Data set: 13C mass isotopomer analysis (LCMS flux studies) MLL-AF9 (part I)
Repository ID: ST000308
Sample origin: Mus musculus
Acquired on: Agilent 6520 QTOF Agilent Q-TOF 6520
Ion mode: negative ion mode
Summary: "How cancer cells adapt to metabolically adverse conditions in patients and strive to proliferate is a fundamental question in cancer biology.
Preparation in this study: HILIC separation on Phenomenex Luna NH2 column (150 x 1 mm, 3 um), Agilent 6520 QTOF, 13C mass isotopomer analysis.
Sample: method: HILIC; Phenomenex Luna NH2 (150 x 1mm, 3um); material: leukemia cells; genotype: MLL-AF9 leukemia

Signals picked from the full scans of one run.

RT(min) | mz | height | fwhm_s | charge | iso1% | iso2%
29.09 | 691.496 | 1.3e3 | 13 | - | - | -
29.10 | 661.514 | 4.3e3 | 79 | - | - | -
29.10 | 677.500 | 2.4e3 | 84 | - | - | -
29.12 | 617.418 | 3.8e3 | 65 | 1 | 41 | -
29.12 | 678.477 | 3.0e3 | 142 | - | - | -
29.12 | 653.095 | 1.2e3 | 31 | - | - | -
29.14 | 773.182 | 3.0e3 | 21 | - | - | -
29.14 | 921.191 | 1.9e3 | 50 | - | - | -
29.14 | 328.033 | 1.4e3 | 94 | - | - | -
29.14 | 826.557 | 1.3e3 | 46 | - | - | -
29.15 | 676.498 | 4.0e3 | 255 | - | - | -
29.15 | 814.558 | 1.3e3 | 16 | - | - | -
29.15 | 635.480 | 1.3e3 | 7 | - | - | -
29.17 | 271.153 | 1.6e3 | 7 | - | - | -
29.17 | 683.467 | 1.5e3 | 20 | - | - | -
29.17 | 765.546 | 1.3e3 | 92 | - | - | -
29.19 | 659.519 | 3.9e3 | 49 | 1 | 44 | -
29.19 | 1030.196 | 3.2e3 | 49 | - | - | -
29.19 | 681.488 | 1.4e3 | 34 | - | - | -
29.19 | 467.137 | 1.4e3 | 6 | - | - | -
29.20 | 713.186 | 3.5e3 | 119 | - | - | -
29.22 | 634.490 | 2.4e3 | 336 | - | - | -
29.22 | 793.572 | 1.6e3 | 109 | - | - | -
29.24 | 584.526 | 5.7e3 | 137 | - | - | -
29.24 | 1027.196 | 5.4e3 | 51 | 1 | 82 | 89
29.24 | 772.202 | 2.5e3 | 51 | - | - | -
29.24 | 981.150 | 1.3e3 | 64 | 1 | 80 | 104
29.25 | 769.194 | 5.2e3 | 52 | - | - | -
29.25 | 913.242 | 3.5e3 | 69 | - | - | -
29.25 | 1031.194 | 1.8e3 | 55 | - | - | -
29.25 | 516.275 | 1.6e3 | 11 | - | - | -
29.27 | 983.276 | 1.7e3 | 32 | 1 | 52 | -
29.27 | 256.235 | 1.4e3 | 71 | - | - | -
29.27 | 765.552 | 1.4e3 | 16 | - | - | -
29.27 | 685.493 | 1.3e3 | 14 | - | - | -
29.27 | 635.484 | 1.3e3 | 25 | - | - | -
29.29 | 680.474 | 1.9e3 | 28 | - | - | -
29.29 | 329.093 | 1.6e3 | 32 | - | - | -
29.29 | 660.524 | 1.6e3 | 10 | - | - | -
29.30 | 679.481 | 2.0e3 | 127 | - | - | -
29.32 | 326.034 | 2.9e3 | 347 | - | - | -
29.32 | 981.276 | 1.9e3 | 34 | 1 | 72 | -
29.32 | 923.191 | 1.7e3 | 59 | - | - | -
29.32 | 347.086 | 1.3e3 | 17 | - | - | -
29.34 | 771.199 | 4.5e3 | 62 | - | - | -
29.34 | 593.137 | 1.7e3 | 10 | - | - | -
29.34 | 705.501 | 1.4e3 | 24 | - | - | -
29.35 | 465.167 | 4.3e3 | 8 | - | - | -
29.35 | 771.540 | 1.8e3 | 136 | - | - | -
29.35 | 780.493 | 1.4e3 | 32 | 1 | 55 | -
29.37 | 770.195 | 3.1e3 | 56 | - | - | -
29.37 | 871.587 | 1.3e3 | 21 | 1 | 64 | -
29.39 | 921.524 | 1.5e3 | 36 | - | - | -
29.40 | 972.228 | 2.0e3 | 41 | - | - | -
29.40 | 774.179 | 1.7e3 | 13 | - | - | -
29.42 | 867.576 | 4.5e3 | 42 | 1 | 54 | -
29.42 | 467.132 | 1.6e3 | 14 | - | - | -
29.44 | 289.059 | 2.2e3 | 35 | - | - | -
29.44 | 873.595 | 1.2e3 | 48 | - | - | -
29.45 | 643.434 | 1.9e3 | 131 | - | - | -
29.45 | 176.044 | 1.4e3 | 68 | - | - | -
29.45 | 683.468 | 1.3e3 | 5 | - | - | -
29.47 | 656.569 | 1.2e3 | 26 | - | - | -
29.50 | 784.247 | 2.5e3 | 51 | - | - | -
29.50 | 871.597 | 1.4e3 | 9 | - | - | -
29.50 | 681.492 | 1.3e3 | 11 | - | - | -
29.52 | 869.585 | 2.1e3 | 51 | - | - | -
29.52 | 603.296 | 1.6e3 | 38 | 1 | 52 | 53
29.54 | 737.209 | 2.5e3 | 60 | - | - | -
29.54 | 479.173 | 1.4e3 | 210 | - | - | -
29.54 | 683.475 | 1.3e3 | 18 | - | - | -
29.57 | 771.543 | 1.5e3 | 9 | - | - | -
29.57 | 660.525 | 1.4e3 | 11 | - | - | -
29.57 | 778.548 | 1.2e3 | 9 | - | - | -
29.59 | 785.244 | 2.6e3 | 53 | - | - | -
29.59 | 774.163 | 1.5e3 | 12 | - | - | -
29.59 | 330.974 | 1.2e3 | 68 | - | - | -
29.60 | 739.205 | 2.3e3 | 33 | - | - | -
29.60 | 359.116 | 1.7e3 | 59 | - | - | -
29.62 | 783.246 | 4.2e3 | 42 | - | - | -
29.62 | 725.489 | 3.5e3 | 17 | - | - | -
29.64 | 207.068 | 3.5e3 | 204 | - | - | -
29.64 | 681.483 | 1.2e3 | 7 | - | - | -
29.65 | 366.265 | 2.0e3 | 54 | - | - | -
29.65 | 565.223 | 1.6e3 | 35 | - | - | -
29.65 | 738.209 | 1.5e3 | 38 | - | - | -
29.65 | 257.922 | 1.3e3 | 8 | - | - | -
29.67 | 763.558 | 1.6e3 | 101 | - | - | -
29.67 | 303.231 | 1.2e3 | 75 | - | - | -
29.70 | 786.244 | 1.7e3 | 39 | - | - | -
29.72 | 631.492 | 1.7e3 | 9 | - | - | -
29.74 | 329.285 | 1.2e3 | 25 | - | - | -
29.75 | 329.090 | 1.4e3 | 31 | - | - | -
29.77 | 586.529 | 3.8e3 | 160 | - | - | -
29.79 | 680.475 | 1.7e3 | 61 | - | - | -
29.80 | 249.976 | 1.2e3 | 20 | - | - | -
29.82 | 171.137 | 1.7e3 | 124 | - | - | -
29.82 | 796.307 | 1.5e3 | 42 | - | - | -
29.82 | 331.100 | 1.4e3 | 63 | - | - | -
29.84 | 686.614 | 1.9e3 | 10 | - | - | -
29.84 | 715.512 | 1.6e3 | 23 | - | - | -
29.85 | 762.556 | 3.5e3 | 117 | - | - | -
29.85 | 764.543 | 2.0e3 | 7 | - | - | -
29.85 | 598.539 | 1.7e3 | 110 | - | - | -
29.85 | 248.043 | 1.4e3 | 31 | - | - | -
29.87 | 892.591 | 1.8e3 | 55 | - | - | -
29.87 | 681.493 | 1.5e3 | 14 | - | - | -
29.89 | 345.091 | 2.3e3 | 9 | - | - | -
29.89 | 587.533 | 2.2e3 | 141 | - | - | -
29.89 | 852.526 | 1.4e3 | 17 | - | - | -
29.90 | 423.095 | 1.3e3 | 9 | - | - | -
29.94 | 466.145 | 2.2e3 | 13 | - | - | -
29.94 | 682.580 | 1.3e3 | 37 | - | - | -
29.95 | 585.529 | 3.1e3 | 137 | - | - | -
29.95 | 780.475 | 1.6e3 | 6 | - | - | -
29.99 | 345.087 | 2.9e3 | 44 | - | - | -
29.99 | 1041.248 | 1.5e3 | 69 | 1 | 79 | -
30.00 | 325.183 | 2.9e3 | 104 | - | - | -
30.02 | 271.155 | 1.7e3 | 21 | - | - | -
30.04 | 1043.247 | 1.5e3 | 60 | - | - | -
30.04 | 129.091 | 1.3e3 | 60 | - | - | -
30.05 | 681.487 | 1.4e3 | 13 | - | - | -
30.05 | 347.088 | 1.3e3 | 38 | - | - | -
30.07 | 588.536 | 2.1e3 | 148 | - | - | -
30.07 | 407.153 | 1.4e3 | 21 | - | - | -
30.09 | 329.092 | 1.6e3 | 43 | - | - | -
30.10 | 846.604 | 2.4e3 | 25 | - | - | -
30.10 | 751.457 | 1.8e3 | 18 | - | - | -
30.10 | 339.199 | 1.8e3 | 115 | - | - | -
30.10 | 950.222 | 1.4e3 | 47 | - | - | -
30.12 | 289.058 | 2.4e3 | 80 | - | - | -
30.12 | 444.243 | 1.6e3 | 18 | - | - | -
30.14 | 751.532 | 1.3e3 | 13 | - | - | -
30.15 | 261.056 | 2.4e3 | 203 | - | - | -
30.15 | 330.078 | 1.5e3 | 10 | - | - | -
30.15 | 868.591 | 1.3e3 | 6 | - | - | -
30.17 | 670.616 | 1.3e3 | 12 | - | - | -
30.19 | 235.180 | 2.4e3 | 57 | - | - | -
30.19 | 195.811 | 1.5e3 | 8 | - | - | -
30.20 | 345.089 | 2.5e3 | 11 | - | - | -
30.20 | 445.230 | 1.8e3 | 21 | - | - | -
30.20 | 289.061 | 1.7e3 | 8 | - | - | -
30.22 | 1101.335 | 2.4e3 | 26 | 1 | 86 | 83
30.22 | 593.257 | 1.8e3 | 21 | 1 | 52 | -
30.24 | 516.281 | 2.9e3 | 51 | - | - | -
30.24 | 951.217 | 1.6e3 | 53 | - | - | -
30.24 | 852.530 | 1.4e3 | 11 | 1 | 57 | -
30.25 | 687.610 | 1.3e3 | 34 | - | - | -
30.25 | 328.031 | 1.2e3 | 58 | - | - | -
30.27 | 347.089 | 1.2e3 | 33 | - | - | -
30.27 | 256.237 | 1.2e3 | 12 | - | - | -
30.29 | 444.238 | 1.7e3 | 11 | - | - | -
30.29 | 293.175 | 1.7e3 | 53 | - | - | -
30.29 | 851.582 | 1.4e3 | 34 | - | - | -
30.30 | 672.485 | 5.6e3 | 205 | - | - | -
30.30 | 297.152 | 2.0e3 | 40 | - | - | -
30.30 | 949.217 | 1.6e3 | 51 | - | - | -
30.30 | 752.527 | 1.5e3 | 20 | - | - | -
30.30 | 793.569 | 1.5e3 | 44 | - | - | -
30.30 | 799.558 | 1.5e3 | 91 | - | - | -
30.30 | 271.152 | 1.2e3 | 17 | - | - | -
30.34 | 519.263 | 1.7e3 | 31 | - | - | -
30.35 | 330.081 | 1.4e3 | 26 | - | - | -
30.35 | 804.567 | 1.2e3 | 10 | - | - | -
30.37 | 285.098 | 3.6e3 | 96 | 1 | 24 | -
30.39 | 751.514 | 1.6e3 | 7 | - | - | -
30.39 | 359.117 | 1.4e3 | 13 | - | - | -
30.40 | 154.946 | 2.0e3 | 108 | - | - | -
30.40 | 852.529 | 1.6e3 | 13 | - | - | -
30.40 | 868.595 | 1.5e3 | 11 | - | - | -
30.42 | 444.243 | 1.8e3 | 11 | - | - | -
30.45 | 639.209 | 1.4e3 | 75 | - | - | -
30.45 | 525.143 | 1.3e3 | 17 | - | - | -
30.49 | 687.608 | 1.5e3 | 5 | - | - | -
30.49 | 195.811 | 1.4e3 | 25 | - | - | -
30.50 | 331.102 | 1.5e3 | 32 | - | - | -
30.52 | 465.145 | 5.1e3 | 71 | - | - | -
30.52 | 619.432 | 1.6e3 | 48 | - | - | -
30.52 | 572.480 | 1.6e3 | 202 | - | - | -
30.52 | 683.576 | 1.2e3 | 24 | - | - | -
30.54 | 677.510 | 1.8e3 | 55 | - | - | -
30.54 | 407.156 | 1.3e3 | 23 | - | - | -
30.55 | 903.303 | 3.0e3 | 44 | - | - | -
30.55 | 905.303 | 2.5e3 | 41 | - | - | -
30.55 | 632.497 | 1.2e3 | 14 | - | - | -
30.57 | 814.562 | 4.8e3 | 77 | - | - | -
30.57 | 751.521 | 1.9e3 | 8 | - | - | -
30.57 | 329.088 | 1.6e3 | 8 | - | - | -
30.57 | 857.267 | 1.4e3 | 50 | - | - | -
30.60 | 904.305 | 2.1e3 | 48 | - | - | -
30.62 | 849.596 | 5.6e3 | 62 | 1 | 58 | -
30.62 | 679.493 | 1.5e3 | 16 | - | - | -
30.65 | 798.553 | 3.6e3 | 178 | - | - | -
30.65 | 445.230 | 1.8e3 | 22 | - | - | -
30.65 | 678.490 | 1.5e3 | 18 | - | - | -
30.70 | 444.237 | 1.6e3 | 99 | - | - | -
30.70 | 681.538 | 1.5e3 | 11 | - | - | -
30.70 | 816.573 | 1.4e3 | 52 | - | - | -
30.70 | 658.567 | 1.2e3 | 21 | - | - | -
30.72 | 345.088 | 3.1e3 | 230 | - | - | -
30.74 | 851.598 | 1.3e3 | 22 | - | - | -
30.75 | 815.567 | 2.6e3 | 72 | - | - | -
30.75 | 764.561 | 1.5e3 | 9 | - | - | -
30.77 | 347.091 | 1.2e3 | 14 | - | - | -
30.79 | 852.525 | 1.5e3 | 20 | - | - | -
30.80 | 660.533 | 2.6e3 | 67 | - | - | -
30.80 | 658.575 | 1.2e3 | 6 | - | - | -
30.82 | 261.053 | 1.4e3 | 19 | - | - | -
30.82 | 854.512 | 1.4e3 | 80 | - | - | -
30.82 | 864.599 | 1.3e3 | 15 | - | - | -
30.84 | 657.548 | 1.3e3 | 10 | - | - | -
30.89 | 804.571 | 2.1e3 | 131 | - | - | -
30.89 | 775.548 | 1.3e3 | 66 | - | - | -
30.94 | 745.556 | 5.6e3 | 212 | - | - | -
30.94 | 868.601 | 1.9e3 | 88 | - | - | -
30.94 | 257.924 | 1.7e3 | 68 | - | - | -
30.97 | 230.985 | 1.2e3 | 18 | - | - | -
30.99 | 359.116 | 1.6e3 | 96 | - | - | -
31.00 | 271.155 | 1.4e3 | 25 | - | - | -
31.02 | 687.605 | 2.0e3 | 28 | - | - | -
31.02 | 587.523 | 1.3e3 | 30 | - | - | -
31.04 | 852.505 | 1.4e3 | 11 | - | - | -
31.05 | 805.982 | 1.7e3 | 5 | - | - | -
31.09 | 330.918 | 2.0e3 | 37 | 1 | 30 | -
31.09 | 877.587 | 1.7e3 | 53 | - | - | -
31.10 | 658.571 | 1.5e3 | 70 | - | - | -
31.12 | 561.319 | 2.3e3 | 114 | - | - | -
31.12 | 878.564 | 1.2e3 | 39 | - | - | -
31.14 | 803.567 | 2.3e3 | 102 | - | - | -
31.14 | 753.532 | 1.3e3 | 56 | - | - | -
31.14 | 907.592 | 1.3e3 | 59 | - | - | -
31.14 | 293.177 | 1.2e3 | 9 | - | - | -
31.15 | 756.470 | 1.3e3 | 35 | - | - | -
31.15 | 1162.308 | 1.3e3 | 87 | - | - | -
31.17 | 527.315 | 2.8e3 | 56 | - | - | -
31.19 | 463.324 | 1.4e3 | 94 | - | - | -
31.20 | 635.490 | 1.2e3 | 68 | - | - | -
31.22 | 525.319 | 5.1e3 | 50 | 1 | 49 | -
31.22 | 678.524 | 1.4e3 | 22 | - | - | -
31.24 | 802.562 | 4.3e3 | 85 | - | - | -
31.25 | 752.538 | 2.7e3 | 89 | - | - | -
31.25 | 297.152 | 1.2e3 | 35 | - | - | -
31.29 | 849.625 | 2.4e3 | 10 | - | - | -
31.30 | 683.562 | 1.7e3 | 8 | - | - | -
31.32 | 688.614 | 1.6e3 | 27 | - | - | -
31.34 | 703.517 | 2.7e3 | 354 | - | - | -
31.34 | 466.146 | 2.0e3 | 14 | - | - | -
31.34 | 600.234 | 1.4e3 | 81 | - | - | -
31.35 | 1161.305 | 1.3e3 | 91 | - | - | -
31.37 | 767.553 | 2.0e3 | 64 | - | - | -
31.39 | 439.282 | 2.3e3 | 79 | - | - | -
31.40 | 289.058 | 2.4e3 | 15 | - | - | -
31.40 | 849.637 | 2.1e3 | 14 | - | - | -
31.40 | 754.545 | 1.2e3 | 27 | 1 | 54 | -
31.42 | 331.102 | 1.5e3 | 47 | - | - | -
31.44 | 441.272 | 2.5e3 | 25 | - | - | -
31.45 | 729.536 | 1.4e3 | 20 | - | - | -
31.47 | 248.044 | 1.4e3 | 24 | - | - | -
31.47 | 407.154 | 1.4e3 | 61 | - | - | -
31.47 | 370.240 | 1.4e3 | 19 | - | - | -
31.49 | 542.469 | 1.5e3 | 105 | - | - | -
31.50 | 586.517 | 1.9e3 | 51 | - | - | -
31.50 | 539.323 | 1.5e3 | 65 | - | - | -
31.50 | 733.566 | 1.4e3 | 84 | - | - | -
31.55 | 525.142 | 1.3e3 | 114 | - | - | -
31.57 | 824.573 | 3.2e3 | 187 | - | - | -
31.57 | 347.087 | 1.3e3 | 7 | - | - | -
31.59 | 764.577 | 2.7e3 | 113 | - | - | -
31.59 | 516.153 | 1.4e3 | 33 | - | - | -
31.59 | 271.152 | 1.3e3 | 17 | - | - | -
31.60 | 330.081 | 1.5e3 | 28 | - | - | -
31.62 | 728.532 | 2.6e3 | 118 | 1 | 57 | -
31.62 | 688.608 | 1.5e3 | 35 | - | - | -
31.62 | 657.528 | 1.3e3 | 13 | - | - | -
31.64 | 274.049 | 1.9e3 | 6 | - | - | -
31.65 | 465.147 | 4.9e3 | 54 | - | - | -
31.65 | 271.155 | 1.5e3 | 19 | - | - | -
31.67 | 257.923 | 1.9e3 | 29 | - | - | -
31.67 | 329.091 | 1.7e3 | 59 | - | - | -
31.67 | 370.242 | 1.3e3 | 69 | - | - | -
31.67 | 772.578 | 1.2e3 | 15 | - | - | -
31.69 | 870.609 | 1.2e3 | 52 | - | - | -
31.70 | 347.093 | 1.3e3 | 8 | - | - | -
31.70 | 197.807 | 1.3e3 | 92 | - | - | -
31.75 | 774.559 | 2.6e3 | 7 | - | - | -
31.75 | 737.530 | 1.5e3 | 34 | - | - | -
31.75 | 249.973 | 1.5e3 | 32 | - | - | -
31.75 | 330.078 | 1.4e3 | 14 | - | - | -
31.75 | 259.920 | 1.4e3 | 36 | - | - | -
31.75 | 445.227 | 1.3e3 | 13 | - | - | -
31.79 | 727.533 | 2.4e3 | 214 | - | - | -
31.79 | 687.599 | 2.3e3 | 39 | - | - | -
31.80 | 285.098 | 3.2e3 | 194 | - | - | -
31.80 | 599.443 | 2.3e3 | 116 | - | - | -
31.82 | 210.931 | 1.3e3 | 54 | - | - | -
31.84 | 656.568 | 2.5e3 | 255 | - | - | -
31.85 | 331.097 | 1.6e3 | 10 | - | - | -
31.89 | 769.557 | 1.7e3 | 47 | - | - | -
31.90 | 1027.362 | 2.5e3 | 73 | - | - | -
31.90 | 828.587 | 1.6e3 | 124 | - | - | -
31.92 | 312.907 | 2.0e3 | 110 | - | - | -
31.94 | 678.542 | 1.2e3 | 65 | - | - | -
31.97 | 804.584 | 1.8e3 | 28 | 1 | 52 | -
31.97 | 635.493 | 1.2e3 | 30 | - | - | -
32.04 | 770.563 | 4.2e3 | 168 | 1 | 55 | -
32.05 | 793.557 | 1.7e3 | 27 | - | - | -
32.05 | 878.529 | 1.7e3 | 112 | - | - | -
32.07 | 687.604 | 2.3e3 | 12 | - | - | -
32.07 | 466.147 | 1.9e3 | 32 | - | - | -
32.07 | 864.644 | 1.3e3 | 48 | - | - | -
32.07 | 671.614 | 1.3e3 | 91 | - | - | -
32.09 | 765.580 | 1.5e3 | 98 | - | - | -
32.09 | 407.155 | 1.3e3 | 78 | - | - | -
32.09 | 658.565 | 1.3e3 | 26 | - | - | -
32.10 | 666.593 | 1.3e3 | 35 | 1 | 64 | -
32.14 | 726.535 | 3.7e3 | 152 | - | - | -
32.20 | 655.555 | 1.4e3 | 136 | - | - | -
32.24 | 880.522 | 1.4e3 | 110 | 1 | 46 | -
32.24 | 193.054 | 1.2e3 | 43 | - | - | -
32.25 | 737.534 | 1.6e3 | 51 | 1 | 61 | -
32.27 | 630.540 | 1.4e3 | 158 | - | - | -
32.29 | 359.112 | 1.4e3 | 8 | - | - | -
32.29 | 863.646 | 1.4e3 | 136 | - | - | -
32.30 | 400.052 | 1.3e3 | 118 | - | - | -
32.32 | 359.116 | 1.4e3 | 83 | - | - | -
32.34 | 629.542 | 1.4e3 | 103 | - | - | -
32.35 | 523.110 | 1.8e3 | 11 | - | - | -
32.39 | 388.131 | 1.5e3 | 280 | - | - | -
32.39 | 276.931 | 1.4e3 | 86 | - | - | -
32.40 | 445.232 | 1.5e3 | 9 | - | - | -
32.42 | 227.202 | 1.2e3 | 7 | - | - | -
32.44 | 679.536 | 1.3e3 | 54 | - | - | -
32.45 | 519.269 | 1.6e3 | 49 | - | - | -
32.45 | 331.100 | 1.5e3 | 30 | - | - | -
32.45 | 666.593 | 1.3e3 | 39 | - | - | -
32.47 | 516.153 | 1.4e3 | 106 | - | - | -
32.47 | 271.154 | 1.4e3 | 66 | - | - | -
32.47 | 658.566 | 1.2e3 | 47 | - | - | -
32.49 | 289.058 | 2.3e3 | 60 | - | - | -
32.49 | 329.094 | 2.0e3 | 45 | - | - | -
32.50 | 671.464 | 1.3e3 | 84 | - | - | -
32.52 | 539.323 | 1.4e3 | 36 | - | - | -
32.55 | 736.531 | 2.6e3 | 117 | - | - | -
32.59 | 444.234 | 1.2e3 | 14 | - | - | -
32.60 | 466.146 | 2.0e3 | 33 | - | - | -
32.60 | 629.532 | 1.3e3 | 8 | - | - | -
32.60 | 658.557 | 1.2e3 | 10 | - | - | -
32.62 | 312.906 | 2.5e3 | 102 | - | - | -
32.62 | 276.048 | 1.3e3 | 51 | - | - | -
32.62 | 210.931 | 1.3e3 | 37 | - | - | -
32.64 | 330.081 | 1.6e3 | 70 | - | - | -
32.64 | 249.974 | 1.4e3 | 84 | - | - | -
32.67 | 830.589 | 1.6e3 | 130 | - | - | -
32.69 | 208.933 | 3.1e3 | 127 | - | - | -
32.70 | 347.087 | 1.6e3 | 67 | - | - | -
32.74 | 257.924 | 2.2e3 | 170 | - | - | -
32.79 | 517.148 | 2.1e3 | 166 | - | - | -
32.80 | 330.921 | 2.9e3 | 8 | 1 | 25 | -
32.84 | 519.274 | 1.3e3 | 6 | - | - | -
32.85 | 311.170 | 1.3e3 | 12 | - | - | -
32.90 | 677.529 | 2.4e3 | 148 | - | - | -
32.90 | 329.093 | 1.9e3 | 14 | - | - | -
32.90 | 331.097 | 1.6e3 | 25 | - | - | -
32.92 | 523.109 | 1.7e3 | 126 | - | - | -
32.94 | 679.538 | 1.4e3 | 25 | - | - | -
32.95 | 276.930 | 1.3e3 | 15 | - | - | -
32.97 | 248.042 | 1.5e3 | 36 | - | - | -
32.99 | 445.227 | 1.5e3 | 81 | - | - | -
32.99 | 691.506 | 1.3e3 | 24 | 1 | 43 | -
33.02 | 669.610 | 2.0e3 | 138 | - | - | -
33.05 | 259.920 | 1.7e3 | 125 | - | - | -
33.09 | 757.555 | 1.8e3 | 106 | - | - | -
33.14 | 325.183 | 1.3e3 | 80 | - | - | -
33.17 | 698.515 | 1.6e3 | 31 | - | - | -
33.19 | 249.029 | 5.4e3 | 9 | - | - | -
33.19 | 958.974 | 1.2e3 | 14 | - | - | -
33.20 | 756.557 | 2.7e3 | 13 | - | - | -
33.20 | 690.513 | 1.5e3 | 76 | - | - | -
33.20 | 444.233 | 1.2e3 | 19 | - | - | -
33.24 | 831.292 | 1.4e3 | 13 | - | - | -
33.27 | 332.915 | 1.6e3 | 141 | - | - | -
33.27 | 833.636 | 1.3e3 | 161 | - | - | -
33.29 | 700.589 | 1.2e3 | 16 | - | - | -
33.30 | 862.651 | 2.0e3 | 171 | - | - | -
33.32 | 210.932 | 1.4e3 | 17 | - | - | -
33.32 | 370.244 | 1.3e3 | 49 | - | - | -
33.34 | 445.231 | 1.3e3 | 19 | - | - | -
33.35 | 690.506 | 1.3e3 | 9 | - | - | -
33.37 | 330.083 | 1.4e3 | 25 | - | - | -
33.39 | 423.092 | 1.7e3 | 182 | - | - | -
33.42 | 248.043 | 1.4e3 | 74 | - | - | -
33.45 | 672.606 | 1.3e3 | 39 | - | - | -
33.47 | 274.053 | 1.7e3 | 13 | - | - | -
33.49 | 143.106 | 2.3e3 | 112 | - | - | -
33.49 | 466.148 | 1.7e3 | 21 | - | - | -
33.49 | 666.589 | 1.3e3 | 69 | - | - | -
33.52 | 443.233 | 3.0e3 | 123 | 1 | 44 | -
33.52 | 629.533 | 1.6e3 | 47 | - | - | -
33.54 | 862.655 | 1.5e3 | 13 | - | - | -
33.54 | 130.992 | 1.2e3 | 90 | - | - | -
